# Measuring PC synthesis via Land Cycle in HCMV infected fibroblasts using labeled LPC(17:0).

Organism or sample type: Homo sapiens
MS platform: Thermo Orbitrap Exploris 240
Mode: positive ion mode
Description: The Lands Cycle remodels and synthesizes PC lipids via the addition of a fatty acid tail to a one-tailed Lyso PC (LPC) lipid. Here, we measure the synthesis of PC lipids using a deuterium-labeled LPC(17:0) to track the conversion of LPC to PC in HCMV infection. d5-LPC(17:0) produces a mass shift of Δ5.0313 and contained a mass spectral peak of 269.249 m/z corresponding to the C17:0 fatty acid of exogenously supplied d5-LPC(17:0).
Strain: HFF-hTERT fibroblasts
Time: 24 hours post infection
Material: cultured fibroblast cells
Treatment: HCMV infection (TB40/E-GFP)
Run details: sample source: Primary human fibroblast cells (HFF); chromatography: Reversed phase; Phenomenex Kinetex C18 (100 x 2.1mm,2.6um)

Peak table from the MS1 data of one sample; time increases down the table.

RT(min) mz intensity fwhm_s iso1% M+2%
10.85 783.6463 1.4e5 8 67 15
10.85 648.6650 9.3e4 9 39 -
10.87 547.5448 3.5e5 10 39 -
10.87 564.5712 3.2e5 10 35 -
10.88 897.6929 7.0e4 7 76 -
10.90 209.1172 4.9e5 19 - -
10.90 892.7375 3.2e5 5 54 19
10.90 976.8316 1.6e5 6 61 26
10.90 585.5603 1.0e5 6 - -
10.91 507.5498 2.2e5 5 47 -
10.91 531.5110 1.7e5 4 - -
10.91 602.5869 1.3e5 6 38 -
10.91 524.5763 7.8e4 5 - -
10.92 529.5319 8.6e4 4 - -
10.94 771.6464 3.0e5 5 45 -
10.94 278.2453 1.5e5 141 - -
10.94 836.7689 1.5e5 6 56 -
10.94 808.7381 8.2e4 8 77 -
10.94 1475.0678 7.9e4 8 87 -
10.94 750.7691 7.6e4 5 61 -
10.94 787.6203 6.0e4 4 - -
10.95 870.7379 8.4e4 12 63 -
10.95 569.3664 7.9e4 89 - -
10.95 590.5869 7.7e4 7 - -
10.98 1218.3851 6.6e4 3 - -
10.98 573.5605 5.7e4 8 - -
10.99 900.8002 1.1e5 10 65 -
10.99 816.7064 1.0e5 13 50 -
10.99 1100.8117 7.9e4 4 182 -
10.99 866.7222 7.4e4 8 76 -
11.01 804.7068 3.2e5 8 57 15
11.01 888.8003 2.3e5 8 63 -
11.01 809.6621 9.1e4 9 61 -
11.02 762.7689 8.3e4 6 57 -
11.02 656.6185 6.1e4 5 - -
11.05 552.5714 5.6e5 8 40 -
11.05 557.5266 4.3e5 7 47 13
11.05 636.6651 1.6e5 8 51 -
11.07 950.8161 6.7e4 15 - -
11.09 797.6620 4.1e5 6 59 17
11.09 862.7846 2.5e5 5 69 -
11.09 834.7538 1.4e5 5 54 -
11.09 866.8088 1.1e5 7 - -
11.09 813.6357 9.6e4 6 65 -
11.09 842.7220 8.6e4 10 66 -
11.09 822.7537 8.5e4 9 - -
11.10 583.5423 4.9e5 5 44 10
11.10 662.6807 2.1e5 6 59 -
11.10 599.5162 7.0e4 5 - -
11.12 441.2978 7.1e4 168 - -
11.13 258.2701 7.8e4 157 - -
11.16 785.6621 2.8e5 9 63 -
11.16 764.7846 1.0e5 5 62 -
11.16 930.8834 8.1e4 4 - -
11.16 801.6359 6.7e4 8 53 -
11.16 966.7532 6.6e4 6 71 -
11.17 209.1172 4.8e5 15 - -
11.17 964.8317 2.4e5 5 59 -
11.17 936.8004 1.4e5 4 72 -
11.17 915.6824 1.3e5 6 73 -
11.17 1138.3209 1.0e5 4 140 -
11.18 899.7084 5.8e5 6 64 23
11.18 921.7641 7.4e4 9 - -
11.21 549.5604 4.8e5 5 40 -
11.21 566.5868 3.0e5 6 41 -
11.21 604.6026 1.8e5 7 46 -
11.21 587.5759 1.7e5 6 53 -
11.21 609.5577 8.9e4 7 43 -
11.22 902.8157 4.9e5 10 70 -
11.22 823.6775 2.9e5 8 47 -
11.22 571.5422 2.6e5 5 43 -
11.22 888.8004 1.4e5 13 - -
11.22 650.6806 8.8e4 9 - -
11.22 901.6455 7.2e4 3 - -
11.22 830.7221 7.1e4 13 - -
11.22 860.7690 6.5e4 10 71 -
11.24 885.6717 3.9e5 5 70 21
11.24 863.6898 3.6e5 5 77 23
11.24 773.6620 2.4e5 5 74 -
11.24 950.7949 2.1e5 5 95 35
11.24 922.7641 1.5e5 5 84 -
11.24 907.7272 1.1e5 5 63 -
11.25 997.2902 8.6e4 3 - -
11.27 1425.3916 6.0e5 4 115 87
11.27 1424.3906 4.1e5 4 - -
11.27 942.7537 8.4e4 5 70 -
11.27 849.7721 7.8e4 11 - -
11.28 209.1171 4.7e5 8 - -
11.28 720.6648 1.4e5 5 47 -
11.28 641.5264 1.2e5 6 41 -
11.28 636.5712 6.5e4 4 - -
11.29 811.6777 3.8e5 8 48 21
11.31 369.3515 4.0e5 5 30 -
11.31 892.7375 1.4e5 6 67 -
11.31 827.6514 8.9e4 9 51 -
11.31 612.5710 5.9e4 3 - -
11.32 617.5265 3.9e5 6 38 10
11.32 696.6647 1.5e5 4 43 -
11.33 848.7692 1.0e5 12 - -
11.33 1174.8297 7.2e4 3 145 -
